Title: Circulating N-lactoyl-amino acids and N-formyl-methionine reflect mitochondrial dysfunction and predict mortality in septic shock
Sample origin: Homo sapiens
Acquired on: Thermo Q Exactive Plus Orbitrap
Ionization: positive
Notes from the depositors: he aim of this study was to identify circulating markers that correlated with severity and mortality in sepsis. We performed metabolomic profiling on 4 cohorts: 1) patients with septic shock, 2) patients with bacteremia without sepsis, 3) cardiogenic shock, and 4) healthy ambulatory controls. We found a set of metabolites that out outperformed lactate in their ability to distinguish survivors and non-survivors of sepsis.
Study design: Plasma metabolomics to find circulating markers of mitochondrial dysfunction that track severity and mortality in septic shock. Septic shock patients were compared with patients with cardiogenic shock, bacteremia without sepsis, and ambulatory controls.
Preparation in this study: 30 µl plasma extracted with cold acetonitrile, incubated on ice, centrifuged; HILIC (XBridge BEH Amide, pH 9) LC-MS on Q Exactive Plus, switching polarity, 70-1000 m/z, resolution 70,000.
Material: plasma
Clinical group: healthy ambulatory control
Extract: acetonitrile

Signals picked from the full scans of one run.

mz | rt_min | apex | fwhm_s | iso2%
275.110 | 4.34 | 9.8e6 | 6 | 1
202.118 | 4.34 | 3.2e6 | 10 | 1
242.100 | 4.36 | 2.1e6 | 5 | -
220.118 | 4.36 | 1.5e6 | 6 | -
209.102 | 4.38 | 1.5e7 | 6 | 1
231.084 | 4.38 | 1.3e7 | 5 | 1
226.128 | 4.38 | 2.6e6 | 5 | -
163.096 | 4.38 | 2.0e6 | 6 | -
189.073 | 4.38 | 1.0e6 | 9 | -
191.091 | 4.38 | 9.6e5 | 6 | -
132.102 | 4.44 | 7.0e7 | 7 | -
133.105 | 4.44 | 4.7e6 | 7 | -
84.081 | 4.44 | 3.1e6 | 5 | -
87.100 | 4.44 | 2.2e6 | 7 | -
408.084 | 4.44 | 1.4e6 | 9 | 30
86.096 | 4.46 | 2.9e7 | 6 | -
130.086 | 4.46 | 1.8e7 | 7 | -
148.097 | 4.46 | 2.8e6 | 6 | -
187.058 | 4.53 | 5.3e6 | 6 | 1
139.050 | 4.53 | 5.0e6 | 6 | -
104.107 | 4.53 | 4.4e6 | 5 | -
86.060 | 4.53 | 3.4e6 | 6 | -
244.079 | 4.53 | 3.2e6 | 9 | 1
146.081 | 4.53 | 1.5e6 | 5 | -
165.076 | 4.53 | 1.4e6 | 5 | -
175.058 | 4.53 | 1.2e6 | 7 | -
168.063 | 4.53 | 1.2e6 | 6 | -
182.102 | 4.53 | 1.1e6 | 5 | -
114.066 | 4.53 | 1.0e6 | 10 | -
221.157 | 4.55 | 2.5e7 | 6 | 1
158.117 | 4.55 | 2.2e6 | 6 | -
150.058 | 4.57 | 2.3e7 | 7 | 4
218.139 | 4.57 | 1.3e7 | 6 | 1
133.032 | 4.57 | 7.2e6 | 7 | 4
104.053 | 4.57 | 2.7e6 | 7 | 5
247.079 | 4.57 | 1.3e6 | 5 | -
118.086 | 4.65 | 4.4e8 | 7 | -
104.107 | 4.65 | 6.3e7 | 6 | -
235.165 | 4.65 | 3.4e7 | 6 | 1
119.090 | 4.65 | 2.5e7 | 7 | -
257.147 | 4.65 | 1.7e7 | 5 | 1
140.068 | 4.65 | 1.3e7 | 6 | -
261.181 | 4.65 | 9.5e6 | 5 | -
221.186 | 4.65 | 7.2e6 | 6 | -
283.162 | 4.65 | 2.0e6 | 5 | -
156.042 | 4.65 | 1.7e6 | 7 | -
144.102 | 4.67 | 5.3e7 | 8 | -
145.105 | 4.67 | 4.0e6 | 8 | -
247.201 | 4.67 | 1.5e6 | 6 | -
176.139 | 4.71 | 5.5e6 | 7 | -
178.086 | 4.73 | 2.1e6 | 6 | -
104.107 | 4.77 | 2.0e8 | 7 | -
411.049 | 4.77 | 4.4e6 | 8 | 2
182.081 | 4.79 | 6.4e7 | 7 | -
165.055 | 4.79 | 1.3e7 | 7 | 1
136.076 | 4.79 | 1.2e7 | 7 | -
286.128 | 4.79 | 8.5e6 | 6 | -
123.044 | 4.79 | 4.1e6 | 7 | -
119.049 | 4.79 | 2.4e6 | 7 | -
147.044 | 4.79 | 1.9e6 | 7 | -
72.081 | 4.81 | 4.4e6 | 4 | -
138.055 | 4.83 | 1.1e7 | 5 | -
180.049 | 4.83 | 5.1e6 | 8 | -
148.097 | 4.85 | 6.0e6 | 4 | -
350.084 | 4.85 | 3.0e6 | 6 | -
160.097 | 4.85 | 2.4e6 | 4 | -
148.004 | 4.85 | 2.0e6 | 4 | -
445.181 | 4.85 | 1.9e6 | 6 | -
119.016 | 4.85 | 1.9e6 | 6 | 5
366.058 | 4.85 | 1.2e6 | 6 | 6
188.103 | 4.85 | 1.1e6 | 8 | -
118.082 | 4.85 | 1.1e6 | 4 | -
72.081 | 4.87 | 3.4e7 | 7 | -
158.067 | 4.87 | 2.4e6 | 12 | -
160.097 | 4.89 | 3.4e6 | 5 | -
126.022 | 4.91 | 3.1e7 | 7 | 4
243.101 | 4.91 | 1.1e6 | 7 | -
523.047 | 4.91 | 9.7e5 | 7 | 17
148.004 | 4.93 | 2.6e6 | 7 | 4
262.165 | 4.93 | 1.1e6 | 6 | -
171.076 | 4.95 | 1.8e6 | 6 | -
104.071 | 4.97 | 1.2e7 | 7 | -
169.986 | 4.97 | 2.2e6 | 12 | 4
204.123 | 4.99 | 1.6e8 | 7 | 1
207.142 | 4.99 | 8.0e7 | 7 | 1
146.081 | 4.99 | 2.2e7 | 7 | 1
85.028 | 4.99 | 2.3e6 | 6 | -
229.155 | 5.01 | 2.2e7 | 6 | 1
252.115 | 5.01 | 1.2e6 | 6 | -
226.105 | 5.01 | 1.1e6 | 8 | -
100.076 | 5.01 | 1.1e6 | 8 | -
70.065 | 5.03 | 9.3e6 | 5 | -
130.086 | 5.03 | 5.9e6 | 9 | -
138.052 | 5.03 | 3.0e6 | 5 | -
168.063 | 5.03 | 2.2e6 | 6 | -
116.076 | 5.03 | 1.9e6 | 7 | 108
160.034 | 5.03 | 1.9e6 | 5 | -
116.065 | 5.03 | 1.1e6 | 11 | -
140.068 | 5.05 | 1.7e6 | 6 | -
233.063 | 5.05 | 1.1e6 | 7 | -
116.071 | 5.06 | 4.3e8 | 9 | -
117.074 | 5.06 | 2.5e7 | 9 | -
137.071 | 5.06 | 4.7e6 | 9 | -
134.092 | 5.06 | 9.8e5 | 6 | -
209.073 | 5.08 | 6.8e7 | 13 | 1
203.053 | 5.08 | 3.2e7 | 13 | 1
205.068 | 5.08 | 1.7e7 | 7 | 1
70.065 | 5.08 | 9.5e6 | 8 | -
186.112 | 5.08 | 5.6e6 | 10 | -
208.069 | 5.08 | 4.2e6 | 13 | -
250.099 | 5.08 | 3.8e6 | 13 | -
173.092 | 5.08 | 2.9e6 | 11 | -
241.154 | 5.08 | 2.5e6 | 7 | -
126.022 | 5.08 | 1.7e6 | 9 | -
244.079 | 5.08 | 1.6e6 | 13 | -
395.156 | 5.08 | 1.1e6 | 12 | -
389.136 | 5.08 | 1.0e6 | 9 | -
403.142 | 5.10 | 1.1e6 | 15 | -
397.122 | 5.10 | 1.0e6 | 14 | -
141.066 | 5.12 | 1.3e7 | 6 | -
198.087 | 5.12 | 1.8e6 | 6 | -
118.076 | 5.12 | 1.1e6 | 9 | -
117.068 | 5.12 | 1.0e6 | 5 | -
80.948 | 5.12 | 9.7e5 | 9 | -
282.120 | 5.14 | 5.3e6 | 6 | -
182.081 | 5.14 | 3.9e6 | 9 | -
147.047 | 5.14 | 1.9e6 | 6 | 5
248.149 | 5.14 | 1.4e6 | 6 | -
164.074 | 5.14 | 1.3e6 | 4 | 9
188.128 | 5.14 | 1.3e6 | 7 | -
272.076 | 5.14 | 1.2e6 | 6 | -
204.118 | 5.16 | 2.6e6 | 7 | -
157.061 | 5.16 | 1.8e6 | 12 | -
318.131 | 5.16 | 1.6e6 | 6 | -
198.097 | 5.16 | 1.2e6 | 7 | -
247.092 | 5.18 | 1.7e6 | 6 | -
186.107 | 5.18 | 1.5e6 | 8 | -
104.071 | 5.20 | 1.8e7 | 4 | -
286.119 | 5.22 | 1.9e6 | 5 | -
104.071 | 5.24 | 1.8e7 | 5 | -
230.096 | 5.24 | 3.0e6 | 6 | 4
252.078 | 5.24 | 2.4e6 | 5 | -
162.112 | 5.26 | 1.8e7 | 6 | 1
308.141 | 5.26 | 2.8e6 | 5 | -
106.086 | 5.26 | 2.3e6 | 6 | -
246.091 | 5.26 | 2.1e6 | 4 | -
148.097 | 5.26 | 1.7e6 | 12 | -
350.154 | 5.26 | 1.3e6 | 6 | -
302.121 | 5.26 | 1.2e6 | 5 | -
128.071 | 5.26 | 1.2e6 | 6 | -
132.077 | 5.26 | 1.2e6 | 5 | -
269.124 | 5.28 | 1.2e7 | 5 | 1
286.159 | 5.28 | 6.8e6 | 5 | -
280.139 | 5.28 | 3.1e6 | 5 | -
134.081 | 5.28 | 1.9e6 | 7 | -
90.055 | 5.32 | 2.3e6 | 4 | -
119.073 | 5.34 | 3.3e6 | 6 | -
277.089 | 5.34 | 2.7e6 | 5 | -
117.066 | 5.34 | 2.5e6 | 6 | -
122.081 | 5.34 | 2.3e6 | 19 | -
148.043 | 5.34 | 1.3e6 | 4 | -
417.198 | 5.34 | 1.3e6 | 7 | -
131.118 | 5.34 | 1.2e6 | 7 | -
212.999 | 5.34 | 1.0e6 | 9 | -
504.265 | 5.36 | 2.2e6 | 5 | -
293.063 | 5.36 | 1.8e6 | 5 | -
143.082 | 5.38 | 1.9e6 | 5 | -
525.194 | 5.40 | 1.7e6 | 4 | -
460.238 | 5.40 | 1.2e6 | 6 | -
482.171 | 5.40 | 9.8e5 | 4 | -
557.079 | 5.42 | 2.9e6 | 5 | 22
156.042 | 5.44 | 1.7e6 | 14 | 8
513.053 | 5.46 | 4.1e6 | 6 | 25
611.030 | 5.46 | 2.3e6 | 6 | 31
218.943 | 5.46 | 1.5e6 | 13 | 14
437.142 | 5.46 | 1.2e6 | 6 | -
416.212 | 5.46 | 1.2e6 | 6 | -
332.894 | 5.48 | 8.3e7 | 10 | 28
176.875 | 5.48 | 6.9e7 | 16 | 21
430.871 | 5.48 | 1.4e7 | 9 | 37
528.848 | 5.48 | 1.1e7 | 8 | 42
290.883 | 5.48 | 1.1e7 | 12 | 27
626.825 | 5.48 | 7.4e6 | 7 | 44
372.829 | 5.48 | 6.3e6 | 12 | 33
470.806 | 5.48 | 2.9e6 | 12 | 42
192.907 | 5.48 | 2.8e6 | 13 | -
336.890 | 5.48 | 2.2e6 | 12 | 5
119.925 | 5.48 | 2.2e6 | 7 | -
666.760 | 5.48 | 2.0e6 | 9 | 42
316.920 | 5.48 | 1.8e6 | 13 | 23
274.852 | 5.48 | 1.8e6 | 15 | -
568.783 | 5.48 | 1.6e6 | 9 | 47
724.802 | 5.48 | 1.5e6 | 8 | 56
334.873 | 5.48 | 1.3e6 | 12 | -
330.818 | 5.48 | 1.2e6 | 16 | -
122.925 | 5.48 | 1.1e6 | 13 | -
764.736 | 5.48 | 1.1e6 | 7 | 43
486.837 | 5.48 | 1.1e6 | 10 | -
530.827 | 5.48 | 1.1e6 | 10 | 38
628.802 | 5.48 | 1.0e6 | 12 | -
318.878 | 5.48 | 9.6e5 | 10 | -
136.940 | 5.50 | 2.3e8 | 13 | 15
234.917 | 5.50 | 1.0e8 | 12 | 21
96.928 | 5.50 | 4.3e6 | 14 | -
469.027 | 5.50 | 3.7e6 | 6 | 24
567.004 | 5.50 | 2.9e6 | 6 | 30
393.115 | 5.50 | 1.7e6 | 6 | -
238.913 | 5.50 | 1.6e6 | 12 | -
372.186 | 5.50 | 1.3e6 | 6 | -
431.071 | 5.50 | 1.1e6 | 6 | -
560.884 | 5.52 | 2.4e6 | 7 | 43
658.861 | 5.52 | 2.0e6 | 7 | 57
655.851 | 5.52 | 1.2e6 | 7 | 50
180.871 | 5.52 | 1.0e6 | 16 | -
168.977 | 5.54 | 4.3e7 | 7 | -
94.930 | 5.54 | 2.7e7 | 9 | -
165.967 | 5.54 | 2.5e7 | 7 | 15
93.065 | 5.54 | 1.4e7 | 6 | -
364.931 | 5.54 | 9.0e6 | 7 | 27
266.954 | 5.54 | 7.7e6 | 7 | 22
90.055 | 5.54 | 7.6e6 | 7 | 5
170.975 | 5.54 | 6.1e6 | 7 | -
361.920 | 5.54 | 5.9e6 | 7 | 25
263.944 | 5.54 | 4.6e6 | 7 | 21
462.907 | 5.54 | 2.3e6 | 7 | 33
295.980 | 5.54 | 1.8e6 | 5 | -
393.957 | 5.54 | 1.7e6 | 5 | -
136.935 | 5.54 | 1.6e6 | 13 | -
298.990 | 5.54 | 1.5e6 | 5 | -
459.897 | 5.54 | 1.4e6 | 7 | 27
322.920 | 5.54 | 1.3e6 | 7 | -
557.874 | 5.54 | 1.3e6 | 7 | 52
140.936 | 5.54 | 1.3e6 | 13 | -
396.967 | 5.54 | 1.2e6 | 5 | -
135.096 | 5.56 | 4.3e6 | 5 | -
425.001 | 5.56 | 1.9e6 | 6 | 21
349.089 | 5.56 | 1.5e6 | 6 | -
522.978 | 5.56 | 1.3e6 | 6 | -
387.045 | 5.56 | 1.3e6 | 6 | -
136.936 | 5.56 | 1.2e6 | 9 | -
328.160 | 5.56 | 9.6e5 | 6 | -
173.051 | 5.58 | 5.6e6 | 6 | -
211.007 | 5.58 | 3.2e6 | 6 | -
170.033 | 5.58 | 2.4e6 | 6 | -
132.077 | 5.58 | 1.9e6 | 6 | -
207.988 | 5.58 | 1.3e6 | 6 | -
246.004 | 5.58 | 1.3e6 | 6 | 13
94.930 | 5.60 | 2.6e7 | 8 | -
114.032 | 5.62 | 4.5e6 | 5 | -
307.101 | 5.62 | 2.0e6 | 5 | -
209.125 | 5.64 | 1.2e8 | 5 | 7
200.068 | 5.64 | 7.1e7 | 6 | 7
140.995 | 5.64 | 8.0e6 | 5 | 7
370.229 | 5.64 | 3.0e6 | 4 | -
76.076 | 5.64 | 2.9e6 | 8 | -
379.286 | 5.64 | 2.6e6 | 5 | -
203.087 | 5.64 | 1.6e6 | 6 | -
208.118 | 5.64 | 1.2e6 | 5 | -
165.131 | 5.66 | 3.0e6 | 4 | -
195.977 | 5.66 | 2.3e6 | 5 | -
314.787 | 5.66 | 9.8e5 | 8 | -
171.169 | 5.68 | 2.9e8 | 6 | 1
162.112 | 5.68 | 2.3e8 | 6 | 1
120.065 | 5.68 | 7.3e6 | 6 | -
332.274 | 5.68 | 3.4e6 | 5 | -
151.144 | 5.68 | 2.9e6 | 5 | -
170.163 | 5.68 | 2.9e6 | 6 | -
341.330 | 5.68 | 2.1e6 | 5 | -
102.055 | 5.68 | 1.5e6 | 5 | -
323.217 | 5.68 | 1.3e6 | 5 | -
170.092 | 5.68 | 1.0e6 | 13 | -
172.166 | 5.68 | 1.0e6 | 6 | -
129.066 | 5.70 | 1.1e7 | 5 | -
317.056 | 5.70 | 1.6e6 | 6 | -
153.158 | 5.72 | 2.6e7 | 5 | -
144.927 | 5.72 | 1.8e7 | 3 | -
160.901 | 5.72 | 6.5e6 | 4 | -
218.943 | 5.72 | 3.5e6 | 5 | -
78.956 | 5.72 | 3.2e6 | 5 | -
300.946 | 5.72 | 2.9e6 | 3 | -
193.151 | 5.73 | 1.3e7 | 6 | -
184.094 | 5.73 | 1.0e7 | 6 | -
202.969 | 5.73 | 9.6e6 | 5 | 8
191.114 | 5.73 | 8.9e6 | 5 | -
120.966 | 5.73 | 7.2e6 | 6 | -
173.030 | 5.73 | 3.3e6 | 3 | -
308.933 | 5.73 | 3.1e6 | 6 | -
164.029 | 5.73 | 2.7e6 | 5 | -
151.048 | 5.73 | 1.3e6 | 5 | -
125.021 | 5.73 | 1.2e6 | 5 | -
137.029 | 5.73 | 9.6e5 | 8 | -
284.972 | 5.75 | 2.4e7 | 7 | 7
122.010 | 5.75 | 1.1e7 | 6 | -
120.003 | 5.75 | 8.8e6 | 6 | -
366.975 | 5.75 | 6.5e6 | 8 | 7
448.978 | 5.75 | 4.2e6 | 9 | -
175.140 | 5.75 | 3.7e6 | 5 | -
144.985 | 5.75 | 3.1e6 | 5 | -
275.154 | 5.75 | 2.1e6 | 6 | -
266.097 | 5.75 | 1.5e6 | 6 | -
204.013 | 5.75 | 1.4e6 | 6 | -
390.936 | 5.75 | 1.3e6 | 6 | -
309.977 | 5.75 | 1.3e6 | 6 | -
244.005 | 5.75 | 1.2e6 | 6 | -
307.970 | 5.75 | 1.2e6 | 6 | -
241.998 | 5.75 | 1.0e6 | 6 | -
134.019 | 5.75 | 9.7e5 | 7 | -
104.992 | 5.77 | 3.6e8 | 9 | -
286.016 | 5.77 | 6.9e6 | 6 | -
284.009 | 5.77 | 5.2e6 | 6 | -
530.981 | 5.77 | 2.2e6 | 9 | -
450.022 | 5.77 | 2.1e6 | 6 | -
368.019 | 5.77 | 1.7e6 | 6 | -
532.024 | 5.77 | 1.6e6 | 6 | -
448.015 | 5.77 | 1.5e6 | 6 | -
530.018 | 5.77 | 1.4e6 | 5 | -
186.985 | 5.77 | 1.3e6 | 14 | -
612.984 | 5.77 | 1.3e6 | 8 | -
366.012 | 5.77 | 1.2e6 | 6 | -
614.028 | 5.77 | 1.1e6 | 6 | -
269.013 | 5.79 | 2.3e6 | 10 | -
731.995 | 5.79 | 2.1e6 | 15 | -
106.996 | 5.79 | 1.8e6 | 34 | -
761.016 | 5.81 | 1.2e7 | 13 | 6
271.002 | 5.81 | 5.2e6 | 33 | -
608.990 | 5.81 | 3.7e6 | 13 | -
485.986 | 5.81 | 1.4e6 | 11 | -
825.979 | 5.81 | 1.2e6 | 17 | -
104.987 | 5.81 | 1.2e6 | 8 | -
268.998 | 5.83 | 4.4e8 | 33 | -
186.995 | 5.83 | 2.3e8 | 34 | 1
351.001 | 5.83 | 1.2e8 | 23 | -
433.004 | 5.83 | 9.9e7 | 22 | 2
515.007 | 5.83 | 6.3e7 | 20 | 3
597.010 | 5.83 | 3.4e7 | 14 | 4
679.013 | 5.83 | 2.2e7 | 14 | 4
105.996 | 5.83 | 8.3e6 | 24 | -
843.019 | 5.83 | 7.8e6 | 13 | 6
567.989 | 5.83 | 6.4e6 | 14 | -
866.980 | 5.83 | 5.0e6 | 14 | -
925.022 | 5.83 | 3.9e6 | 13 | 7
649.992 | 5.83 | 3.8e6 | 13 | -
254.982 | 5.83 | 3.7e6 | 33 | -
690.993 | 5.83 | 2.9e6 | 13 | -
948.984 | 5.83 | 2.4e6 | 20 | -
743.975 | 5.83 | 2.1e6 | 18 | -
772.996 | 5.83 | 2.1e6 | 8 | -
568.491 | 5.83 | 2.0e6 | 14 | -
813.998 | 5.83 | 1.6e6 | 11 | -
650.494 | 5.83 | 1.2e6 | 14 | -
691.495 | 5.83 | 1.1e6 | 14 | -
878.960 | 5.83 | 1.0e6 | 7 | -
336.985 | 5.83 | 9.9e5 | 22 | -
855.000 | 5.85 | 9.9e5 | 9 | -
84.044 | 5.89 | 1.6e6 | 5 | -
191.040 | 5.91 | 3.6e7 | 6 | -
169.058 | 5.91 | 1.9e7 | 6 | -
147.076 | 5.91 | 1.2e7 | 6 | -
355.046 | 5.91 | 1.1e7 | 7 | -
273.043 | 5.91 | 9.4e6 | 6 | -
130.050 | 5.91 | 9.1e6 | 6 | -
437.049 | 5.91 | 5.3e6 | 6 | -
519.052 | 5.91 | 4.7e6 | 6 | -
601.055 | 5.91 | 4.6e6 | 6 | -
295.025 | 5.91 | 2.8e6 | 6 | -
151.048 | 5.91 | 2.2e6 | 6 | -
683.058 | 5.91 | 2.2e6 | 6 | -
213.022 | 5.91 | 1.8e6 | 6 | -
379.007 | 5.91 | 1.8e6 | 6 | -
152.032 | 5.91 | 1.7e6 | 6 | -
461.010 | 5.91 | 1.4e6 | 6 | -
765.061 | 5.91 | 1.4e6 | 7 | -
187.004 | 5.91 | 1.3e6 | 28 | -
441.094 | 5.91 | 1.2e6 | 5 | -
707.019 | 5.91 | 1.2e6 | 6 | -
625.016 | 5.91 | 1.1e6 | 7 | -
543.013 | 5.91 | 1.0e6 | 6 | -
570.011 | 5.91 | 1.0e6 | 6 | -
144.985 | 5.93 | 3.8e6 | 10 | -
104.989 | 5.95 | 2.9e6 | 31 | -
200.040 | 5.95 | 2.8e6 | 11 | -
178.059 | 5.95 | 2.5e6 | 9 | -
156.077 | 5.95 | 2.3e6 | 10 | -
186.987 | 5.95 | 1.7e6 | 26 | -
153.024 | 5.98 | 6.4e6 | 8 | -
104.107 | 5.98 | 3.6e6 | 3 | -
317.030 | 5.98 | 2.2e6 | 8 | -
150.014 | 5.98 | 2.0e6 | 8 | -
235.027 | 5.98 | 1.1e6 | 8 | -
109.060 | 5.98 | 1.0e6 | 8 | -
104.996 | 6.00 | 2.6e6 | 23 | -
280.092 | 6.02 | 3.9e6 | 6 | -
146.117 | 6.02 | 3.7e6 | 7 | -
177.024 | 6.02 | 2.0e6 | 8 | -
362.094 | 6.02 | 1.6e6 | 6 | -
168.099 | 6.02 | 1.3e6 | 6 | -
129.957 | 6.06 | 1.6e6 | 36 | -
261.046 | 6.06 | 1.0e6 | 5 | -
198.085 | 6.10 | 3.3e6 | 6 | -
220.067 | 6.10 | 2.8e6 | 6 | -
